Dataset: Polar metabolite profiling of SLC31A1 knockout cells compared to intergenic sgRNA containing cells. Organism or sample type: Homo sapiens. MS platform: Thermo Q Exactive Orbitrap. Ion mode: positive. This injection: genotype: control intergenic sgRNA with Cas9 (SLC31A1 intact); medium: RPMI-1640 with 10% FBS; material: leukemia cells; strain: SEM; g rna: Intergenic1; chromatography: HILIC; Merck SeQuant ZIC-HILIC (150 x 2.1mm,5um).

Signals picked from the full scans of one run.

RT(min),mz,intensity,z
5.81,243.050,1.7e6,1
5.83,171.113,7.5e6,-
5.83,186.076,1.8e6,1
5.87,217.118,3.3e6,1
5.91,162.076,1.6e6,1
5.94,203.055,2.0e6,1
5.96,92.110,1.6e7,-
5.96,133.105,3.1e6,1
5.98,187.071,1.3e6,-
6.00,86.096,2.3e7,1
6.02,132.102,4.8e7,1
6.02,139.119,4.7e7,1
6.02,138.116,1.4e6,-
6.04,118.086,9.3e7,1
6.06,86.096,2.1e7,1
6.06,92.110,1.8e7,-
6.06,119.090,5.5e6,1
6.06,231.097,1.2e6,1
6.08,418.961,3.7e6,-
6.14,814.932,2.5e6,-
6.14,150.058,1.2e6,-
6.17,156.072,9.4e6,-
6.17,133.032,1.8e6,-
6.19,171.113,7.7e6,-
6.19,159.076,1.4e6,-
6.21,102.055,1.0e7,-
6.23,120.065,1.2e7,-
6.23,109.063,2.2e6,-
6.31,166.107,1.2e6,-
6.33,102.055,2.0e7,-
6.33,188.071,7.6e6,1
6.33,133.032,6.7e6,1
6.33,199.108,3.8e6,-
6.33,205.097,3.6e6,1
6.33,216.134,2.3e6,-
6.35,150.058,1.4e7,1
6.37,156.072,4.5e7,-
6.37,138.049,2.0e7,-
6.37,109.063,4.4e6,-
6.37,158.068,2.1e6,-
6.37,155.069,2.1e6,-
6.37,104.053,1.5e6,-
6.39,203.103,1.0e7,1
6.46,125.071,1.3e6,1
6.50,143.081,1.9e6,1
6.52,102.055,3.1e7,1
6.52,120.066,1.8e7,1
6.52,90.055,7.6e6,-
6.56,90.055,7.9e6,-
6.56,72.044,1.2e6,-
6.58,232.081,2.2e6,1
6.62,141.066,3.8e7,1
6.62,159.076,3.0e7,1
6.62,104.071,3.4e6,-
6.64,123.055,2.5e6,1
6.66,185.092,4.8e6,1
6.69,239.139,3.3e6,-
6.73,113.107,4.7e6,1
6.75,219.097,3.1e6,1
6.79,171.113,9.1e6,-
6.81,201.087,6.7e6,1
6.81,157.061,4.1e6,-
6.81,130.050,2.6e6,1
6.81,189.087,1.8e6,1
6.83,367.005,4.7e6,1
6.83,171.076,2.9e6,1
6.83,127.050,2.4e6,1
6.83,388.986,2.1e6,1
6.83,168.011,1.6e6,1
6.83,257.076,1.4e6,1
6.85,143.045,1.4e6,-
6.85,125.035,1.3e6,-
6.87,171.113,9.4e6,1
6.87,154.050,1.5e6,1
6.89,203.103,6.2e6,1
6.89,190.107,2.3e6,-
6.89,257.063,1.6e6,1
6.91,139.050,2.5e7,1
6.91,157.061,2.1e7,1
6.91,121.040,2.1e6,-
6.93,104.071,5.4e6,1
6.93,203.139,1.3e6,1
6.95,184.072,1.3e6,-
7.00,129.102,3.6e6,1
7.06,77.091,5.7e6,-
7.10,170.092,1.4e7,1
7.12,124.100,2.9e7,-
7.12,104.071,4.1e6,-
7.14,118.086,2.3e7,1
7.14,77.091,1.2e7,-
7.14,72.081,4.2e6,1
7.20,122.084,2.1e6,-
7.22,222.097,2.1e6,1
7.24,120.066,1.9e7,1
7.27,173.056,4.6e6,1
7.27,215.102,1.3e6,1
7.29,121.081,1.9e6,-
7.29,189.087,1.7e6,-
7.31,70.065,8.5e6,-
7.35,116.065,2.7e6,1
7.35,116.037,1.5e6,1
7.39,116.071,4.6e8,1
7.39,122.084,9.6e7,1
7.39,117.074,2.6e7,1
7.39,70.065,1.2e7,1
7.39,75.075,6.9e6,-
7.39,121.081,3.9e6,-
7.41,157.097,1.7e6,1
7.43,184.060,3.9e6,1
7.43,116.074,2.7e6,-
7.45,116.066,2.7e6,-
7.45,116.105,1.5e6,1
7.47,88.076,3.0e6,1
7.47,116.037,1.4e6,-
7.52,88.076,3.6e6,-
7.54,247.092,2.8e6,1
7.54,113.035,1.2e6,-
7.58,136.076,6.3e6,1
7.58,102.055,2.0e6,-
7.60,256.092,2.4e6,1
7.62,187.071,1.3e7,1
7.62,104.071,5.1e6,-
7.62,122.081,2.4e6,1
7.62,128.071,1.5e6,-
7.64,192.108,3.6e7,-
7.64,182.081,1.6e7,1
7.64,165.055,5.3e6,1
7.64,169.061,3.5e6,-
7.64,127.076,3.0e6,-
7.64,188.101,2.3e6,-
7.64,191.105,2.0e6,-
7.64,123.044,2.0e6,1
7.64,147.044,1.3e6,1
7.66,145.100,1.3e7,-
7.66,174.085,1.1e7,-
7.66,130.068,5.3e6,-
7.66,156.074,2.7e6,-
7.68,206.102,4.1e6,1
7.68,170.092,3.9e6,1
7.68,219.097,3.3e6,1
7.68,128.071,2.1e6,1
7.70,230.186,1.3e6,1
7.74,171.076,2.5e7,1
7.74,217.082,1.6e7,1
7.76,189.087,7.2e7,1
7.76,153.066,7.5e6,1
7.78,214.071,2.0e6,1
7.83,102.055,2.6e6,-
7.83,233.113,1.5e6,-
7.85,162.112,2.0e7,1
7.91,146.117,6.0e6,1
7.95,201.087,6.8e6,1
7.95,183.076,2.0e6,1
7.95,274.103,1.3e6,1
7.97,234.077,2.9e6,-
7.97,220.081,2.2e6,1
7.97,89.034,1.2e6,-
8.07,175.108,4.9e6,1
8.08,385.128,1.3e6,1
8.12,249.108,4.2e6,1
8.12,168.077,1.2e6,1
8.18,173.092,1.4e6,1
8.22,166.053,8.8e6,1
8.22,225.048,2.4e6,1
8.24,172.067,5.1e6,-
8.24,158.092,1.3e6,1
8.24,159.040,1.2e6,-
8.26,294.054,1.7e6,-
8.28,203.066,4.0e7,1
8.28,185.056,2.2e7,1
8.28,167.045,1.1e7,1
8.28,137.035,8.2e6,1
8.28,155.045,2.5e6,1
8.30,104.071,7.4e6,-
8.30,247.092,1.6e6,1
8.30,162.076,1.6e6,-
8.32,187.071,5.1e6,1
8.32,259.045,1.5e6,1
8.34,214.071,2.9e7,1
8.34,204.087,2.0e6,1
8.34,196.060,1.2e6,1
8.36,166.071,1.3e6,-
8.37,247.057,6.7e6,1
8.37,269.039,2.0e6,-
8.37,205.068,1.9e6,1
8.39,236.076,1.0e7,1
8.39,232.081,1.7e6,1
8.39,298.093,1.3e6,-
8.43,217.082,2.1e7,1
8.43,199.071,2.0e6,1
8.43,125.035,1.4e6,-
8.45,143.045,5.7e6,1
8.45,319.005,1.2e6,1
8.47,244.081,1.2e8,1
8.47,323.012,3.5e6,1
8.47,226.071,2.2e6,1
8.47,258.110,1.5e6,1
8.53,212.095,1.1e8,1
8.53,250.092,1.6e6,1
8.55,202.035,5.5e6,1
